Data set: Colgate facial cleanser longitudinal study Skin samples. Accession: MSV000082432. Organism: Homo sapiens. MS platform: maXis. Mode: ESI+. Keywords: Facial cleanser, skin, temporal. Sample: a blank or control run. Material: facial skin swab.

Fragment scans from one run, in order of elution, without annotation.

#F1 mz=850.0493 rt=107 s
abundant: 808.001, 850.050. less abundant: 234.963, 238.009, 281.141, 318.927, 369.006, 460.986, 466.025, 675.995, 808.989. low abundance: 289.942, 299.925, 324.387, 327.984, 339.935, 378.065, 379.908, 383.984, 385.991, 412.862, 436.952, 471.905, 471.929, 478.791, 523.898, 523.931, 565.751, 566.505, 583.976, 631.063, 675.955, 676.040, 694.027, 695.993, 807.565.

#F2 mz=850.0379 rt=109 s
abundant: 808.005, 850.049. less abundant: 322.065, 329.983, 339.939, 452.924, 675.999, 808.991. low abundance: 236.961, 243.948, 248.915, 256.949, 256.975, 337.946, 371.928, 372.652, 391.917, 429.951, 436.888, 472.004, 472.936, 481.953, 482.003, 543.960, 564.961, 635.993, 655.967, 677.948, 686.245, 695.968, 776.945, 809.991, 810.036.

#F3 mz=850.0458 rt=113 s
abundant: 807.999, 808.994, 850.054. less abundant: 228.919, 299.922, 319.932, 357.961, 505.130, 563.946, 581.964, 655.961, 675.978, 695.993, 809.041. low abundance: 247.931, 250.914, 329.960, 338.920, 362.953, 390.847, 409.945, 414.944, 452.949, 481.952, 523.946, 547.010, 561.970, 573.306, 635.962, 675.943, 678.951, 683.709, 808.338, 808.936, 809.617, 809.970.

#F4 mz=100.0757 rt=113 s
abundant: 100.075. less abundant: 99.525, 100.112. low abundance: 100.155.

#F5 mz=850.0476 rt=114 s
abundant: 808.000, 809.024, 850.051. less abundant: 238.959, 248.917, 360.956, 384.841, 449.967, 480.009, 515.010, 543.963, 578.885, 675.975. low abundance: 276.977, 299.918, 321.939, 388.979, 470.953, 515.958, 523.925, 526.247, 552.009, 571.957, 578.819, 583.958, 607.876, 623.352, 655.972, 677.961, 808.089.

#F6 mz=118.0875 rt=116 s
abundant: 118.086. less abundant: 117.093, 117.106.

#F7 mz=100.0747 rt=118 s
abundant: 100.076. less abundant: 100.034, 100.110. low abundance: 99.038.

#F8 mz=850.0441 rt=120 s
abundant: 675.969, 808.000, 850.047. less abundant: 185.953, 237.102, 300.928, 319.926, 366.026, 411.940, 451.958, 619.042, 809.008. low abundance: 169.082, 227.928, 245.953, 248.913, 250.908, 254.967, 257.926, 340.922, 345.916, 360.934, 368.980, 389.399, 486.981, 528.248, 529.010, 563.939, 655.983, 656.965, 680.581, 682.059, 686.823, 790.978, 808.334, 808.919.

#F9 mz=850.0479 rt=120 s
abundant: 808.001, 850.049. less abundant: 299.934, 452.953, 471.821, 481.001, 675.990, 676.959, 787.073, 809.018. low abundance: 229.924, 246.917, 252.965, 267.000, 283.935, 305.864, 359.941, 388.979, 431.947, 433.926, 451.964, 543.965, 546.919, 563.967, 583.964, 593.997, 655.079, 655.965, 656.962, 657.914, 670.609, 735.925, 765.964, 808.099, 808.291, 809.987.

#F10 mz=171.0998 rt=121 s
abundant: 171.102. less abundant: 95.089, 110.022, 139.033, 153.110.

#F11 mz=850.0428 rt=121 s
abundant: 807.998. less abundant: 167.963, 236.960, 350.864, 451.960, 675.972, 677.000, 808.992, 850.036. low abundance: 161.032, 175.990, 227.933, 251.126, 257.122, 265.934, 288.000, 316.788, 320.923, 327.916, 370.981, 411.949, 453.331, 471.958, 523.968, 563.957, 567.923, 636.958, 648.837, 655.966, 678.043, 693.968, 695.968, 696.665, 765.936, 774.544, 810.004.

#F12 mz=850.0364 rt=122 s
abundant: 675.971, 807.977, 808.016, 809.025. less abundant: 208.929, 209.077, 210.910, 230.923, 236.961, 246.903, 247.919, 297.912, 299.938, 319.909, 319.937, 320.908, 348.978, 350.993, 359.941, 399.029, 412.937, 431.918, 543.925, 563.955, 563.980, 635.921, 636.990, 655.974, 656.968, 676.990, 694.010, 696.009, 711.289. low abundance: 398.889, 414.750, 538.839.

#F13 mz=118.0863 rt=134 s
abundant: 118.085. less abundant: 118.125. low abundance: 118.405.

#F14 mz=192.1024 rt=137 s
abundant: 192.103. less abundant: 167.973. low abundance: 157.082.

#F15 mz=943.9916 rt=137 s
abundant: 943.987. less abundant: 239.104, 283.149, 319.225, 406.878, 484.797, 568.138, 602.046, 678.857, 711.811, 765.776, 776.745.

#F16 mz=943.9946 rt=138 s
abundant: 943.992. less abundant: 199.009. low abundance: 293.166, 456.012, 482.761, 643.824, 763.865, 843.987, 851.823.

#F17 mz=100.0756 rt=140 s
abundant: 100.075. low abundance: 99.077.

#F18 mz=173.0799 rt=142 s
abundant: 173.079. less abundant: 115.073, 132.008, 136.930. low abundance: 128.954.

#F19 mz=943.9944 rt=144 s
abundant: 943.986. less abundant: 175.037, 248.924, 458.936, 502.865, 527.054, 654.984. low abundance: 475.880, 577.713, 642.732, 677.937, 762.177, 900.498.

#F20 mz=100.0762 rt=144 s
abundant: 100.074. less abundant: 100.115. low abundance: 100.566.

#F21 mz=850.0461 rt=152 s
abundant: 319.937, 808.007, 850.050. less abundant: 203.101, 216.956, 236.968, 239.953, 309.980, 320.905, 440.010, 563.958, 675.976, 678.009, 680.918, 808.975, 810.007. low abundance: 247.933, 282.919, 320.848, 390.976, 411.972, 443.959, 451.942, 481.988, 523.935, 573.044, 583.974, 626.963, 676.970, 680.613, 695.997, 808.396, 810.065.

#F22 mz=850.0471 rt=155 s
abundant: 807.998, 850.051. less abundant: 234.964, 287.977, 337.967, 357.947, 481.936, 695.993, 787.898, 808.093, 808.987, 809.039. low abundance: 236.950, 318.943, 319.929, 367.170, 404.922, 472.963, 505.958, 563.953, 611.023, 618.822, 628.169, 655.986, 674.833, 675.920, 675.985, 678.985, 742.959.

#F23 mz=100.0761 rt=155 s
abundant: 100.073. less abundant: 99.098.

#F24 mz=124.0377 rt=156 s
abundant: 123.082, 124.041. low abundance: 123.047.

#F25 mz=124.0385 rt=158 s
abundant: 124.040. less abundant: 124.071, 124.094.

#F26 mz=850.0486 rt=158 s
abundant: 808.000, 850.043. less abundant: 173.991, 299.930, 340.920, 431.951, 543.960, 635.953, 675.984. low abundance: 232.921, 233.080, 246.921, 246.994, 248.914, 289.089, 319.917, 342.848, 348.016, 354.047, 366.865, 378.809, 429.936, 432.944, 451.950, 471.965, 503.947, 523.977, 554.010, 563.997, 581.956, 583.970, 695.960, 696.972, 808.824, 809.029, 811.037.

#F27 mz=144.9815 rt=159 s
abundant: 144.984. less abundant: 99.046, 125.983.

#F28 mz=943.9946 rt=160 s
abundant: 943.986. less abundant: 106.025, 115.035, 338.272, 449.025, 536.747, 548.919, 564.996, 612.016, 642.609, 664.744, 818.156, 829.055, 854.792.

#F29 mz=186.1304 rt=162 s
abundant: 163.117, 181.955, 186.131. less abundant: 121.104, 125.059, 143.065, 149.097, 167.977, 169.097, 170.060, 181.128, 182.127. low abundance: 148.975, 181.109.

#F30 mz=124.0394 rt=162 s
abundant: 124.039, 124.086. less abundant: 123.041, 123.076.

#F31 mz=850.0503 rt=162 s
abundant: 807.998, 850.051. less abundant: 250.915, 255.986, 267.996, 299.938, 317.938, 319.946, 338.932, 403.950, 431.945, 439.973, 449.957, 501.866, 543.983, 583.992, 675.988, 809.008. low abundance: 309.245, 427.962, 456.974, 481.983, 504.935, 523.955, 563.985, 583.943, 656.000, 687.773, 695.982, 775.158, 808.278.

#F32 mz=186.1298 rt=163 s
abundant: 163.113, 167.071, 186.129. less abundant: 127.093, 167.148, 170.055, 181.129, 181.952.

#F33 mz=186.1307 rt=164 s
abundant: 163.115, 181.127, 186.130. less abundant: 123.115, 126.086, 127.071, 145.099, 181.955. low abundance: 123.979, 169.120, 170.052.

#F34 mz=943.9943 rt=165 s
abundant: 943.996. less abundant: 439.464, 467.988, 519.833, 734.716, 734.931. low abundance: 364.858, 455.142, 534.601, 565.774, 687.899, 720.896, 729.163, 846.055.

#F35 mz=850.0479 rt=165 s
abundant: 808.000. less abundant: 227.928, 319.922, 359.950, 432.944, 675.976, 809.007, 850.059. low abundance: 129.986, 238.966, 245.932, 254.967, 258.919, 258.963, 281.932, 291.947, 309.135, 325.978, 373.935, 374.958, 444.850, 451.947, 452.924, 483.253, 487.146, 501.017, 550.899, 554.003, 563.980, 635.990, 655.956, 703.886, 802.762, 810.003, 810.040, 813.380.

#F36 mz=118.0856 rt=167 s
abundant: 118.086. less abundant: 118.029. low abundance: 118.195.

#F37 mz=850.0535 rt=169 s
abundant: 808.003, 850.049. less abundant: 581.992, 675.989, 808.990. low abundance: 193.095, 245.945, 248.917, 300.925, 319.930, 340.944, 359.328, 372.071, 411.960, 416.420, 416.927, 442.003, 451.948, 469.529, 469.969, 472.982, 478.787, 493.127, 520.948, 523.952, 530.946, 543.001, 543.969, 563.946, 582.996, 627.122, 635.982, 636.927, 655.974, 680.966, 695.993.

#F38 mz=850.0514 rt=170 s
abundant: 808.011, 850.046. less abundant: 217.963, 246.924, 319.936, 328.968, 345.016, 353.169, 451.947, 471.947, 543.925, 543.984, 563.991, 583.974, 622.069, 675.952, 809.017. low abundance: 174.003, 236.970, 239.090, 245.923, 340.923, 342.925, 395.163, 431.967, 432.939, 436.928, 521.005, 580.847, 607.959, 655.974, 676.036, 786.901, 808.075, 810.043, 812.408.

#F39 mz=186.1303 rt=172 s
abundant: 163.114, 186.130. less abundant: 75.990, 113.058, 127.032, 165.969, 169.085, 181.127, 181.949.

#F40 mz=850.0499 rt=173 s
abundant: 808.003, 809.005, 850.057. less abundant: 543.955. low abundance: 165.945, 232.921, 241.953, 256.966, 268.944, 287.993, 299.932, 320.892, 328.973, 337.948, 360.851, 429.940, 442.756, 463.003, 479.044, 535.875, 544.982, 551.002, 552.826, 563.973, 578.887, 584.002, 608.998, 655.971, 675.994, 678.954, 693.977, 727.335, 778.092, 787.233, 807.920, 810.003.
